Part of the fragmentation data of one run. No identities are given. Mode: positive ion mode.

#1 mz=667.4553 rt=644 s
strong (>30%): 667.4567
medium (5-30%): 117.0960 175.1376 380.2482 389.2521 409.2692 438.2912 447.2947 467.3109 496.3336 505.3362 525.3558 563.3782 621.4170 648.1079
weak (<5%): 313.2009 467.8129 648.4456

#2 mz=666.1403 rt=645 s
strong (>30%): 117.0955 175.1370 380.2490 389.2538 409.2699 438.2899 438.7918 447.2953 467.3114 505.3367 563.3771 621.4186 662.7846 663.1193 663.4537
medium (5-30%): 233.1778 496.3339 663.7879

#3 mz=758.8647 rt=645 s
strong (>30%): 99.0850 117.0959 157.1265 175.1365 233.1790 389.2532 409.2692 447.2940 490.3152 505.3357 519.3340 548.3567 563.3764 621.4207 667.4279 679.4611 737.5030 755.8452

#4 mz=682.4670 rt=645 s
strong (>30%): 682.4670
medium (5-30%): 117.0957 447.2948
weak (<5%): 389.2533 402.2603 409.2689 431.2826 433.2777 438.2908 460.3026 489.3235 491.3197 505.3371 563.3765 607.4039 621.4185 665.4454 679.4599

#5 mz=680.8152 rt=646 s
strong (>30%): 117.0957 175.1365 389.2527 402.2615 431.2823 433.2788 438.2900 447.2953 460.3032 489.3223 491.3205 505.3357 549.3608 563.3773 607.4040 621.4189 665.4439 677.7100

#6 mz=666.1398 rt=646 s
strong (>30%): 117.0958 175.1367 380.2482 389.2540 409.2705 438.2902 447.2949 467.3105 496.3318 505.3366 525.3540 563.3772 621.4197 663.1202 663.4515
medium (5-30%): 438.7914 467.8137 662.7851

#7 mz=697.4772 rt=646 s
strong (>30%): 697.4775
medium (5-30%): 117.0959 389.2530 395.2542 409.2691 419.2627 424.2762 438.2928 447.2951 453.2940 482.3180 505.3353 563.3768 621.4187 679.4625
weak (<5%): 361.2213 511.3393 651.4294

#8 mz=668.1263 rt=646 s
strong (>30%): 668.1263
medium (5-30%): 117.0960 175.1373 380.2489 389.2530 409.2688 438.2907 447.2947 467.3093 467.8123 496.3341 505.3367 525.3543 563.3775 621.4188 666.4533
weak (<5%): 351.2280 438.7927

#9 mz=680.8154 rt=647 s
strong (>30%): 117.0962 175.1373 375.2380 389.2531 409.2701 431.2817 433.2800 438.2904 447.2944 460.3046 489.3229 491.3200 505.3373 549.3635 563.3776 607.4039 621.4189 665.4432

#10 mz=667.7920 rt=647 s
strong (>30%): 667.7923
medium (5-30%): 380.2488 389.2533 409.2700 438.2906 447.2950 467.3125 505.3365 563.3774 621.4190
weak (<5%): 117.0963 175.1377 186.1281 438.7936 467.8134 496.3324 496.8340 525.3522

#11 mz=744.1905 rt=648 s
strong (>30%): 117.0953 157.1271 175.1377 389.2517 410.2595 438.2891 439.2817 447.2949 468.3040 497.3243 505.3373 555.3639 563.3784 621.4201 679.4600 737.5032 739.4850 740.4944

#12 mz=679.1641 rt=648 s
strong (>30%): 117.0960 375.2375 389.2526 402.2622 409.2701 431.2820 433.2794 438.2904 447.2951 460.3031 467.3106 489.3229 491.3214 505.3368 563.3770 607.4049 621.4188 665.4459

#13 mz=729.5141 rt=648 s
strong (>30%): 117.0962 157.1263 175.1374 233.1784 389.2510 405.2471 417.2661 446.2871 447.2949 475.3072 504.3279 505.3360 563.3753 621.4194 679.4636 695.4540 726.1580 726.4924

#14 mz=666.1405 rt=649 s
strong (>30%): 117.0963 175.1373 380.2488 389.2535 409.2694 438.2905 447.2955 467.3112 467.8151 496.3328 496.8326 505.3369 525.3531 563.3792 621.4198
medium (5-30%): 371.2431 409.7715 438.7930

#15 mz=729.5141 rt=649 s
strong (>30%): 115.0804 117.0959 175.1378 389.2528 409.2698 417.2676 438.2910 446.2862 447.2949 475.3097 504.3304 505.3356 563.3784 621.4196 679.4594 695.4584 726.1590 726.4899

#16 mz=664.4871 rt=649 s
strong (>30%): 117.0959 175.1367 380.2487 389.2539 409.2699 438.2903 438.7910 447.2950 467.3117 496.3325 505.3368 525.3531 554.3748 563.3794 621.4206
medium (5-30%): 186.1284 313.2028 409.7714

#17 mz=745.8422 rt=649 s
strong (>30%): 745.8420
medium (5-30%): 117.0964 439.2829
weak (<5%): 175.1373 381.2402 389.2520 409.2711 410.2604 438.2888 447.2963 468.3014 497.3223 505.3351 563.3779 621.4183 679.4626 737.5037 739.4821

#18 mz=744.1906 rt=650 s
strong (>30%): 117.0959 157.1260 175.1373 389.2556 409.2708 439.2817 447.2944 449.2745 467.3115 468.3009 497.3215 505.3374 563.3782 621.4188 679.4606 737.5031 739.4833 740.4942

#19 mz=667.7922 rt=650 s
strong (>30%): 667.7922
medium (5-30%): 389.2531 409.2696 438.2904 447.2943 467.3113 505.3358 563.3780 621.4192
weak (<5%): 117.0961 175.1372 380.2487 409.7720 438.7914 467.8131 496.3325 496.8342 525.3539

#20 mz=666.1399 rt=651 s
strong (>30%): 117.0960 175.1369 380.2485 389.2531 409.2699 438.2900 447.2949 467.3108 496.3330 505.3358 525.3522 563.3778 621.4191 622.4243
medium (5-30%): 233.1784 313.2016 438.7924 467.8135

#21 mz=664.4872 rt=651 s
strong (>30%): 117.0959 175.1369 313.2019 380.2494 389.2538 409.2700 438.2914 438.7922 447.2948 467.3111 467.8121 496.3322 505.3365 525.3539 563.3784 621.4202
medium (5-30%): 371.2426 554.3748

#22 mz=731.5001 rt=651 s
strong (>30%): 731.5012
medium (5-30%): 117.0962 438.2907 446.2881 447.2954 475.3085 504.3302 505.3356 563.3770 679.4606
weak (<5%): 175.1374 389.2527 409.2677 417.2676 467.3112 496.3315 533.3498 621.4174

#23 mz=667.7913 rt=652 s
strong (>30%): 667.7919
medium (5-30%): 389.2528 409.2694 438.2907 447.2942 467.3113 505.3356 563.3770 621.4193
weak (<5%): 117.0958 175.1371 313.2017 380.2492 438.7921 467.8130 496.3314 525.3538 554.3734

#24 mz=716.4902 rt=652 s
strong (>30%): 716.4907
weak (<5%): 117.0961 389.2521 395.2531 409.2702 419.2634 424.2744 438.2897 447.2949 453.2959 467.3108 482.3173 505.3354 511.3380 563.3787 621.4199 679.4613 709.4715

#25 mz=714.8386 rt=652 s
strong (>30%): 117.0956 175.1372 389.2533 395.2531 409.2684 419.2628 424.2739 438.2888 447.2949 453.2958 482.3174 505.3367 563.3785 621.4200 651.4310 667.4554 679.4609 709.4718

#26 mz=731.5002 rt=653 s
strong (>30%): 731.5005
medium (5-30%): 117.0956 389.2523 417.2663 438.2899 446.2867 447.2942 475.3065 504.3295 505.3359 563.3773 621.4199
weak (<5%): 388.2463 409.2706 467.3105 496.3333 533.3497 679.4631

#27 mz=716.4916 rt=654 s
strong (>30%): 716.4909
weak (<5%): 117.0959 389.2528 409.2700 419.2639 424.2758 438.2888 447.2945 453.2956 467.3108 482.3175 505.3364 511.3368 563.3781 621.4191 651.4297 679.4614 709.4725

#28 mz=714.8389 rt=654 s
strong (>30%): 117.0961 157.1266 175.1378 389.2534 409.2721 419.2641 424.2754 438.2909 447.2937 453.2967 477.3042 482.3157 505.3354 563.3775 621.4191 651.4297 679.4614 709.4719

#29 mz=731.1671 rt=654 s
strong (>30%): 731.1666
weak (<5%): 99.0860 117.0960 389.2520 405.2482 409.2689 417.2665 438.2918 446.2863 447.2953 475.3089 504.3289 505.3358 533.3516 563.3784 621.4201 679.4607 695.4563

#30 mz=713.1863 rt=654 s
strong (>30%): 117.0959 175.1371 389.2545 395.2537 409.2682 424.2761 438.2908 447.2945 453.2957 467.3104 482.3163 496.3315 505.3354 511.3372 563.3771 621.4184 679.4607 709.4730

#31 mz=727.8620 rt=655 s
strong (>30%): 117.0960 175.1367 409.2700 417.2679 446.2871 447.2937 467.3127 475.3094 504.3288 505.3343 563.3762 621.4199 679.4617 695.4547 701.8124 702.1495 725.4871 726.1566

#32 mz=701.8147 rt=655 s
strong (>30%): 701.8138
medium (5-30%): 117.0960 175.1368 431.2814 433.2789 438.2918 447.2929 489.3229 505.3349 679.4611
weak (<5%): 389.2517 402.2605 409.2695 460.3058 467.3089 496.3298 563.3776 621.4184

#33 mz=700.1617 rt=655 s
strong (>30%): 117.0956 175.1372 402.2596 409.2685 431.2800 433.2790 438.2906 447.2955 460.3031 489.3227 491.3209 505.3341 621.4197 665.4443 679.4604 696.8063 697.1424 697.4744

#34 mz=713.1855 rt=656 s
strong (>30%): 117.0959 175.1363 389.2526 395.2525 419.2621 424.2743 438.2882 447.2944 453.2966 467.3105 477.3044 482.3168 511.3354 563.3774 621.4208 651.4301 679.4603 709.4694

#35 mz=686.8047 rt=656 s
strong (>30%): 667.4565 667.7922 686.8032
medium (5-30%): 117.0949 175.1361 389.2529 409.2677 438.2898 447.2939 467.3109 496.3322 505.3374 621.4152 668.1251 668.4557 679.4592 683.1343 683.4684

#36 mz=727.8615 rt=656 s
strong (>30%): 117.0967 389.2519 409.2693 417.2670 446.2868 447.2942 467.3129 475.3073 505.3352 563.3775 679.4575 701.4805 701.8148 702.1511 725.2444 725.4874 725.8217 726.1550

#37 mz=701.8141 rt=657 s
strong (>30%): 701.8140
medium (5-30%): 117.0956 447.2937 460.3043 679.4605
weak (<5%): 380.2478 389.2519 402.2619 409.2673 431.2815 433.2772 438.2899 467.3120 489.3251 505.3339 518.3425 621.4185 665.4440

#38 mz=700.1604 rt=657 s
strong (>30%): 117.0951 175.1378 389.2523 402.2614 409.2674 431.2808 433.2782 438.2903 447.2944 467.3111 489.3225 491.3193 505.3350 549.3591 563.3776 621.4186 665.4427 679.4590

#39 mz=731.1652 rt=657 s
strong (>30%): 731.1648
medium (5-30%): 117.0963 446.2876 447.2943 679.4573 729.4851
weak (<5%): 175.1361 380.2490 389.2502 409.2680 417.2671 438.2878 467.3112 475.3065 504.3311 505.3358 563.3763 621.4243

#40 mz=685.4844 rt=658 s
strong (>30%): 682.1318 682.4643 682.8010
medium (5-30%): 117.0954 380.2467 389.2508 409.2689 438.2896 447.2947 467.3104 505.3326 563.3761 621.4190 667.4586 667.7923 679.4581 682.2018 683.1340

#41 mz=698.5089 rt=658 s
strong (>30%): 117.0956 175.1377 375.2359 389.2515 409.2700 431.2822 433.2784 438.2898 447.2927 460.3038 467.3103 489.3237 491.3188 496.3311 505.3345 563.3783 621.4188 679.4602

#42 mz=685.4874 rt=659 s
strong (>30%): 117.0948 175.1375 389.2524 409.2693 438.2914 447.2935 467.3114 496.3298 505.3355 563.3766 621.4173 679.4612 682.1343 682.2012 682.4650 682.8013
medium (5-30%): 233.1787 380.2514

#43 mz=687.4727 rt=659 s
strong (>30%): 687.4733
medium (5-30%): 117.0962 175.1375 380.2499 389.2526 409.2703 438.2902 438.7922 447.2957 467.3121 467.8141 496.3311 505.3331 525.3524 563.3768 621.4194 667.7917 679.4611

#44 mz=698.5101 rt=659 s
strong (>30%): 117.0957 175.1375 389.2531 402.2622 409.2702 431.2809 433.2787 438.2891 447.2945 460.3040 467.3084 489.3230 491.3192 505.3362 563.3771 621.4174 665.4432 679.4618

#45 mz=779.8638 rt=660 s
strong (>30%): 779.8644
medium (5-30%): 117.0965
weak (<5%): 99.0864 151.0898 175.1371 389.2527 409.2699 432.2719 438.2911 447.2951 461.2914 490.3152 505.3347 519.3347 548.3548 621.4150 679.4627 737.5010

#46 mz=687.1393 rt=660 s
strong (>30%): 687.1388
medium (5-30%): 117.0960 380.2477 389.2531 409.2691 438.2905 447.2944 467.3099 496.3313 505.3358 563.3774 621.4186 679.4600
weak (<5%): 175.1367 438.7920 467.8114 525.3536 554.3748

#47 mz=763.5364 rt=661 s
strong (>30%): 99.0857 115.0809 117.0960 157.1266 175.1360 233.1775 409.2672 438.2903 447.2943 468.3067 497.3250 526.3428 563.3733 621.4213 679.4617 737.5015 739.4838 760.1780

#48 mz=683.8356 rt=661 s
strong (>30%): 117.0958 175.1367 371.2428 380.2475 389.2534 409.2689 438.2911 438.7900 447.2949 467.3110 496.3316 505.3355 525.3530 554.3725 563.3764 621.4200 679.4608 680.4638

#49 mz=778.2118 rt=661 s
strong (>30%): 115.0797 117.0960 151.0889 157.1272 175.1369 233.1782 389.2516 432.2711 438.2903 461.2909 467.3075 490.3158 505.3364 519.3337 621.4187 679.4572 725.4640 737.4996

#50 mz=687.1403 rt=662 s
strong (>30%): 687.1408
medium (5-30%): 380.2496 389.2539 409.2697 438.2904 447.2949 467.3119 496.3320 505.3367 563.3777 621.4199 679.4620
weak (<5%): 117.0956 175.1370 438.7915 467.8136 496.8345 525.3530

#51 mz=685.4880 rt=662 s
strong (>30%): 117.0963 175.1373 233.1788 380.2495 389.2545 409.2708 409.7715 438.2909 438.7936 447.2961 467.3125 467.8138 496.3331 505.3367 525.3525 563.3779 621.4204 679.4620

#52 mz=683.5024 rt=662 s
strong (>30%): 117.0960 175.1378 380.2499 389.2537 409.2713 409.7722 438.2907 438.7935 447.2956 467.3118 496.3324 496.8350 505.3354 525.3552 563.3780 621.4204 679.4622 680.4668

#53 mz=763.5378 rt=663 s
strong (>30%): 117.0961 157.1255 175.1374 389.2536 409.2692 410.2604 439.2804 447.2947 467.3110 468.3044 497.3223 505.3383 563.3782 584.3882 621.4210 679.4591 737.5016 739.4870

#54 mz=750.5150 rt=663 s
strong (>30%): 750.5157
medium (5-30%): 447.2925
weak (<5%): 117.0964 157.1278 175.1366 389.2524 417.2669 438.2901 446.2885 467.3128 475.3085 504.3295 505.3371 562.3738 563.3807 621.4216 679.4623 737.5020

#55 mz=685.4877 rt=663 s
strong (>30%): 117.0962 175.1372 380.2497 389.2541 409.2696 438.2914 447.2956 467.3123 467.8131 496.3323 496.8337 505.3359 525.3528 554.3748 563.3770 621.4188 679.4615 680.4671

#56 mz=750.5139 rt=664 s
strong (>30%): 750.5134
weak (<5%): 117.0961 175.1364 389.2524 417.2684 438.2913 446.2892 447.2953 467.3103 475.3099 504.3306 505.3370 533.3510 562.3710 563.3795 621.4200 679.4635 737.5025

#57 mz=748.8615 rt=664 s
strong (>30%): 99.0859 117.0958 175.1380 388.2457 389.2522 409.2683 417.2675 438.2916 446.2920 447.2941 475.3089 496.3355 504.3297 505.3347 563.3778 621.4195 679.4600 737.5021

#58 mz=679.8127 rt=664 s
strong (>30%): 115.0802 117.0965 157.1265 175.1378 186.1288 233.1787 380.2499 389.2537 409.2696 438.2921 447.2944 467.3135 496.3333 505.3370 525.3558 563.3770 621.4198
medium (5-30%): 313.2023

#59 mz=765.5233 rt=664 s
strong (>30%): 765.5242
medium (5-30%): 117.0960 409.2682 410.2600 438.2908 439.2808 447.2957 468.3016 497.3237 526.3450 737.5080
weak (<5%): 175.1369 380.2485 467.3101 496.3340 505.3383 555.3646 679.4635

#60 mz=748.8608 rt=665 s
strong (>30%): 117.0959 175.1372 389.2514 405.2461 417.2662 438.2885 446.2876 447.2952 467.3128 475.3061 504.3291 505.3360 533.3503 563.3770 621.4179 679.4595 695.4550 737.5041

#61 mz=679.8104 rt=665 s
strong (>30%): 117.0959 175.1369 186.1283 233.1781 371.2430 380.2493 389.2518 409.2679 438.2905 447.2938 467.3098 496.3307 505.3350 525.3524 563.3760 621.4185
medium (5-30%): 157.1269 409.7723

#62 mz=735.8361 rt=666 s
strong (>30%): 735.8373
medium (5-30%): 117.0958 395.2519 409.2678 424.2767 447.2941 453.2944 511.3367 679.4600 686.8031 687.1381
weak (<5%): 175.1370 438.2888 482.3149 496.3315 540.3571 563.3738 709.4706

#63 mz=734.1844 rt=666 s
strong (>30%): 117.0952 175.1368 389.2544 395.2550 424.2752 447.2932 453.2950 482.3159 505.3350 511.3353 540.3555 621.4160 679.4583 686.8026 687.1398 687.4752 709.4717 731.1632

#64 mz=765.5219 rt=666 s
strong (>30%): 765.5228
medium (5-30%): 117.0954 409.2689 438.2881 439.2787 467.3111 468.3002 496.3294 497.3207 505.3368 563.3731 679.4611 737.5010
weak (<5%): 175.1362 381.2405 410.2623 526.3459 555.3633

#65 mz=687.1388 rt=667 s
strong (>30%): 687.1392
medium (5-30%): 389.2528 409.2694 438.2901 447.2948 467.3111 496.3318 505.3361 563.3780 621.4190 679.4605
weak (<5%): 117.0959 175.1372 380.2479 438.7921 467.8120 525.3518 554.3742

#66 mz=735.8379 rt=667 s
strong (>30%): 735.8373
medium (5-30%): 447.2941 453.2957
weak (<5%): 117.0962 175.1367 389.2533 409.2692 424.2727 438.2886 467.3100 477.3029 482.3163 511.3395 563.3765 651.4291 679.4611 687.1381 709.4737

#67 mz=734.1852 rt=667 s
strong (>30%): 117.0958 175.1371 389.2524 409.2687 419.2638 424.2754 438.2912 447.2931 453.2947 482.3154 505.3332 511.3370 540.3587 621.4224 679.4586 686.8026 687.1378 709.4709

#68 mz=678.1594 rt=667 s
strong (>30%): 117.0956 175.1377 186.1279 380.2484 389.2530 409.2693 438.2909 447.2943 467.3131 496.3323 505.3342 525.3538 563.3759 621.4193 674.7023 674.9512 675.2022 675.4540

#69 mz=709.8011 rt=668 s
strong (>30%): 686.8058 687.1386 687.4742 687.8065
medium (5-30%): 688.1430 688.4780 706.1496 706.4872 706.8190 707.1525 707.4745 707.7211 707.9711 708.2218

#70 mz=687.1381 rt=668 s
strong (>30%): 687.1380
medium (5-30%): 389.2527 409.2692 438.2890 447.2936 467.3102 496.3307 505.3346 563.3760 621.4185 679.4598
weak (<5%): 117.0955 380.2478 438.7925 467.8115 496.8322 525.3524 680.4637

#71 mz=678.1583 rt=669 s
strong (>30%): 117.0956 175.1367 380.2482 389.2523 409.2694 438.2908 447.2951 467.3107 496.3324 505.3354 563.3807 621.4188 674.6987 674.9513 675.2010 675.4512
medium (5-30%): 525.3526 674.4501

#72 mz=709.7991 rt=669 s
strong (>30%): 686.8037 687.1382 687.4722 687.8057 706.1509 706.4842 706.8173
medium (5-30%): 688.1429 707.1562 707.4721 707.7193 707.9699 708.2239

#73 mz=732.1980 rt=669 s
strong (>30%): 117.0954 175.1362 389.2515 395.2546 409.2693 419.2640 424.2746 438.2907 447.2947 453.2953 467.3091 482.3159 496.3319 505.3354 511.3359 621.4176 679.4607 709.4703

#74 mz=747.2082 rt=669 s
strong (>30%): 117.0959 175.1368 389.2509 409.2688 417.2644 438.2898 446.2867 447.2938 467.3115 475.3074 504.3305 562.3705 563.3764 621.4194 679.4579 721.1601 721.4965 737.4989

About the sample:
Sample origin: Mus musculus
Acquired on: impact
Method: LC-MS C18 positive ESI, maXis Impact
Time: day 24 post-infection
Material: feces
Extract: 50% methanol
Treatment: Trypanosoma cruzi infection (CL+Luc)
Infection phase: post
Health: Chagas disease (infected)
Latitude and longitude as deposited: 32.84 N, 117.26 W
Keywords: Chagas, fecal, Trypanosoma cruzi
